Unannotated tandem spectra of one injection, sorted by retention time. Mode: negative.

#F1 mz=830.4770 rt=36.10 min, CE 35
        Mass    Abundance
     646.451          999
     425.300          378
     813.486          167
     421.366           90
     241.213           75
     532.441           73
     407.423           46
     812.600           45
     769.460           43

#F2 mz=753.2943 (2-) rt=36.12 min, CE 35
        Mass    Abundance
    1216.489          999
     607.957          450
     290.200          174
     925.473          130
     731.423           96
     620.902           87
     744.436           78
     709.500           46
     722.360           44

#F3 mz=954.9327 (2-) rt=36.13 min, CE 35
        Mass    Abundance
     787.722          999
     809.697          796
    1619.696          403
    1620.698          381
     810.605          131
     788.536          123
     933.152          116
     924.318          103
    1621.711           94
     850.206           73
    1409.490           68
    1328.531           65
     290.140           63

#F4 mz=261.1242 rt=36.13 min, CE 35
        Mass    Abundance
     113.990          999
      90.945          166
     243.107          147
     172.123          127
     217.008           71
     200.061           44

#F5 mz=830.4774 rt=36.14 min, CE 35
        Mass    Abundance
     646.461          999
     425.423          358
     813.519          118
     241.184          101
     421.372           88
     532.473           66
     812.687           66
     647.567           50
     407.347           41
     769.450           40

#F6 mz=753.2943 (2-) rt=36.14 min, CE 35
        Mass    Abundance
    1216.466          999
     608.057          631
    1217.466          412
     290.125          238
     731.558          188
     925.429          142
     744.357           70
     620.812           70
     722.581           51
     709.447           51

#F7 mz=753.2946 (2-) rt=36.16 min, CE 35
        Mass    Abundance
    1216.456          999
     608.016          651
    1217.466          463
     290.151          245
     925.537          135
     620.952           96
     731.385           84
     744.378           70
     732.013           57

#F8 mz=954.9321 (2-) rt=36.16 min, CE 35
        Mass    Abundance
     787.714          999
     809.431          467
    1620.701          405
     810.192          383
    1619.713          375
     924.203          149
     933.251          135
     788.536          112
    1621.792           96
     290.115           74
    1328.632           65
     911.194           64
     850.040           51
    1409.621           50
    1410.633           46

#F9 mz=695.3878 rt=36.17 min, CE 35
        Mass    Abundance
     242.173          999
     324.224          760
     652.558          574
     341.238          317
     452.286          231
     566.451          229
     353.238          191
     325.229          181
     483.377          178
     370.292          175
     678.444          172
     280.189          167
     651.940          157
     608.420          144
     677.538          108
     243.269          104
     478.415           65
     453.319           58

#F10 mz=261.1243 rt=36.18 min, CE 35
        Mass    Abundance
     113.945          999
     243.183          194
      90.984          189
     172.055          132
     217.109           70
     200.091           43

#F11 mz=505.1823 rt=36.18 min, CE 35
        Mass    Abundance
     252.089          999
     220.144           45

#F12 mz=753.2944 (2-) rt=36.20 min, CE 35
        Mass    Abundance
    1216.449          999
     607.992          493
    1217.421          433
     290.182          238
     731.554          203
     925.392          136
     621.148           88
     744.389           64
     722.603           53
     926.453           47

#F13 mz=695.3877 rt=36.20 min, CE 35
        Mass    Abundance
     242.140          999
     324.180          679
     652.423          457
     341.247          260
     566.474          195
     280.261          182
     452.280          181
     353.332          178
     483.418          154
     678.399          133
     325.271          121
     608.428          121
     243.120          119
     370.377          110
     677.428           96
     478.447           69
     342.301           67
     484.456           58

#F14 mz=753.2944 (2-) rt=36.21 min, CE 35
        Mass    Abundance
    1217.456          999
    1216.423          851
     608.169          770
    1218.464          422
     290.119          365
     731.791          213
     621.127          139
     744.717          132
     608.981          121
     925.453           97
     926.452           90
     291.176           53
     722.749           50
     527.330           48
     656.519           45
     732.452           43

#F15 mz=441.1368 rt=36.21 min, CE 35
        Mass    Abundance
     220.012          999

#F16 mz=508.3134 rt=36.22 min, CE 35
        Mass    Abundance
     211.067          999
     464.416          925
     465.441          391
     212.092          116
     195.083           91

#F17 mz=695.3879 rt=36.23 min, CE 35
        Mass    Abundance
     242.147          999
     324.203          670
     652.486          495
     341.219          264
     452.250          224
     483.420          218
     353.313          207
     280.252          197
     566.462          188
     325.274          161
     678.428          154
     243.196          125
     370.283          123
     677.378          101
     608.490           77
     478.354           76
     567.485           72
     679.579           60

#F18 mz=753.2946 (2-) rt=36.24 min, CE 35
        Mass    Abundance
    1216.492          999
    1217.466          698
     608.071          684
     290.184          278
    1218.480          162
     731.677          146
     925.484          106
     620.993           98
     744.942           94
     608.960           75
     744.333           64
     722.593           63
     926.478           62
     656.464           53
     527.345           49

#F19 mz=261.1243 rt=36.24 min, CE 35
        Mass    Abundance
     146.971          999
     114.961          959
     164.004          744
     219.209          498
     102.976           64

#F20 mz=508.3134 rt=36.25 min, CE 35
        Mass    Abundance
     211.080          999
     464.428          819
     465.428          518
     212.207          172
     195.112          113

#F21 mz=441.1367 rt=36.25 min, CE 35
        Mass    Abundance
     220.106          999

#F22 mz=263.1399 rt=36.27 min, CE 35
        Mass    Abundance
     147.053          999
     115.062          890
     164.032          763
     219.223          492
     103.006           64

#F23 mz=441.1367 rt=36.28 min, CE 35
        Mass    Abundance
     220.120          999

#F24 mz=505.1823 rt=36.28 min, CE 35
        Mass    Abundance
     252.134          999

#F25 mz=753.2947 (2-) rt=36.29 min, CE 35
        Mass    Abundance
    1216.462          999
     608.080          740
    1217.488          669
     290.158          334
    1218.518          244
     731.681          197
     527.358          172
     656.469          151
     621.078          147
     744.623          132
     926.457           97
     925.428           94
     609.049           64
     722.523           58
     709.608           55
     291.100           48
     497.409           48
     732.463           41

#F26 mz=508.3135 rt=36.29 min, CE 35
        Mass    Abundance
     211.122          999
     464.454          994
     465.521          366
     212.118          129
     195.099          113

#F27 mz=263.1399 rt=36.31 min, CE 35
        Mass    Abundance
     146.966          999
     115.048          897
     164.057          736
     219.097          566
     103.017           44

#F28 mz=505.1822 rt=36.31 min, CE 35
        Mass    Abundance
     252.084          999

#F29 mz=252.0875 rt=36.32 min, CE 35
        Mass    Abundance
     208.076          999
     209.057          240
      87.944          231
     145.982          203
     119.014          182
     180.035          181
     162.983          126

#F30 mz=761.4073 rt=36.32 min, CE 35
        Mass    Abundance
     508.235          999
     540.347          459
     743.451          219
     717.393          182
     666.054           95
     525.546           72
     569.564           67
     742.734           57
     721.033           57
     593.293           45
     511.955           44

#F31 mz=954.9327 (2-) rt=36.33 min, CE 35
        Mass    Abundance
     788.561          999
     809.875          725
     787.872          681
     810.590          637
    1621.646          616
    1620.717          424
     924.769          212
     934.068          166
    1622.730          156
     850.693          151
    1619.863          143
     290.036          123
    1329.758           70
     911.787           60
     933.372           60
    1410.718           57
     925.588           54
    1411.640           48

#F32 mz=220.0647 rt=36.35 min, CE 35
        Mass    Abundance
     172.008          999
     128.050          363
     176.006          219
     147.953           63
     129.083           41

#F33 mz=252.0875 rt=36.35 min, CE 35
        Mass    Abundance
     208.073          999
     209.129          278
      87.934          248
     146.075          201
     118.959          189
     180.026          185
     162.981          119
     181.026           43

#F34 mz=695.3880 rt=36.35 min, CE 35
        Mass    Abundance
     242.187          999
     324.191          728
     341.320          276
     353.292          209
     452.251          202
     370.278          181
     280.317          154
     483.514          137
     566.454          135
     678.517          132
     677.467          107
     651.417           90
     478.344           79
     442.229           75
     509.471           55
     633.470           50
     538.466           45

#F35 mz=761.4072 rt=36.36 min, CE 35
        Mass    Abundance
     508.269          999
     540.361          394
     717.513          242
     496.391          217
     497.228          142
     730.402          124
     708.443           98
     740.087           78
     743.550           71
     679.463           56

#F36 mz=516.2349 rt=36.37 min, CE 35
        Mass    Abundance
     252.062          999
     263.251           61
     497.551           59

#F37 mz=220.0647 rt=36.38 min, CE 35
        Mass    Abundance
     171.997          999
     127.974          416
     175.984          176
     147.990           71

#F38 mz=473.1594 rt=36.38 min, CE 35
        Mass    Abundance
     220.131          999
     252.037          594
     455.409           56

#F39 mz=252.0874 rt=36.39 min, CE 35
        Mass    Abundance
     208.082          999
     209.166          279
      87.944          236
     146.019          200
     118.988          176
     180.020          169
     163.006          109
     181.041           43

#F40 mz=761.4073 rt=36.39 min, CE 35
        Mass    Abundance
     508.341          999
     540.359          195
     717.380          195
     497.217          101
     632.155           76
     593.856           73
     538.415           46
     496.267           45
     711.223           42

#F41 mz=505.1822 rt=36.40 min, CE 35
        Mass    Abundance
     252.104          999
     253.143          755
     220.095           89
     263.215           73
     488.413           49

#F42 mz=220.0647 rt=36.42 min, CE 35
        Mass    Abundance
     171.991          999
     127.977          375
     176.019          185
     148.035           60

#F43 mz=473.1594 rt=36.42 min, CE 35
        Mass    Abundance
     220.038          999
     252.080          639
     455.205           68

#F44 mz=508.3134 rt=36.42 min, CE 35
        Mass    Abundance
     464.396          999
     211.061          808
     195.125           81

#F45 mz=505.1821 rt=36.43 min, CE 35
        Mass    Abundance
     252.096          999
     253.155          837
     220.118          137
     263.216           60

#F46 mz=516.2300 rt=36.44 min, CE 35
        Mass    Abundance
     252.076          999
     263.168           94

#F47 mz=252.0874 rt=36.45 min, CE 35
        Mass    Abundance
     208.048          999
      87.884          217
     180.054          208
     119.050          168
     145.977          162
     163.082          112

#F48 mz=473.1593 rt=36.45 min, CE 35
        Mass    Abundance
     220.053          999
     252.048          751
     455.244           48

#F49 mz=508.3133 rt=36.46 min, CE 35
        Mass    Abundance
     464.406          999
     211.101          800
     195.206           90

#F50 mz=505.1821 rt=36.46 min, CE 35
        Mass    Abundance
     253.073          999
     252.113          945
     220.131           93

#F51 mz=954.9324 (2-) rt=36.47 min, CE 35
        Mass    Abundance
     787.497          999
    1619.674          802
     809.441          727
     923.946          167
     932.926          104
    1409.565           92
    1328.582           90
     290.196           70
     849.959           59
     911.090           56

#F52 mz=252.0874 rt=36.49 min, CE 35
        Mass    Abundance
     208.133          999
     180.074          196
      87.999          183
     119.039          179
     145.976          165
     163.011          109
     234.124           40

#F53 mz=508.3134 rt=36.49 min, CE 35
        Mass    Abundance
     464.398          999
     211.174          753
     195.134           84

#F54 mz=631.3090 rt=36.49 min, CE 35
        Mass    Abundance
     502.434          999
     613.419          270
     224.184          116
     259.128           89
     587.448           74
     243.200           46
     569.436           44
     387.317           43

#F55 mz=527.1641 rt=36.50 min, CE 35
        Mass    Abundance
     252.082          999
     274.170          178

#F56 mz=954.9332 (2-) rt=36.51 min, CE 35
        Mass    Abundance
     787.462          999
     809.424          750
    1619.641          739
     923.946          140
     933.011          134
    1328.643          100
    1409.680           94
     290.103           59
     911.118           47
     849.877           43

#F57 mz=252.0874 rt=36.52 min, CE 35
        Mass    Abundance
     208.148          999
      87.961          203
     146.020          173
     180.062          172
     119.065          165
     163.003          117

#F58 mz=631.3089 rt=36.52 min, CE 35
        Mass    Abundance
     502.386          999
     613.419          282
     224.128           89
     259.149           73
     587.380           73
     387.217           65
     243.202           60
     569.321           49

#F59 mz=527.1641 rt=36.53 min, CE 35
        Mass    Abundance
     252.047          999
     274.044          195

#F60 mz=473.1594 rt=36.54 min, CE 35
        Mass    Abundance
     220.114          999
     221.013          804
     253.123          800
     252.110          759
     430.331          247
     429.467          105
     293.319           63
     438.172           56
     455.140           52
     427.873           50
     300.182           41
     458.344           40

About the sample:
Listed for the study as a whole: food metagenome, blank sample
Instrument: LTQ-FT (Thermo Fisher Scientific)
Sample: organism: food metagenome; food: Cheese (Parmesan)
Title: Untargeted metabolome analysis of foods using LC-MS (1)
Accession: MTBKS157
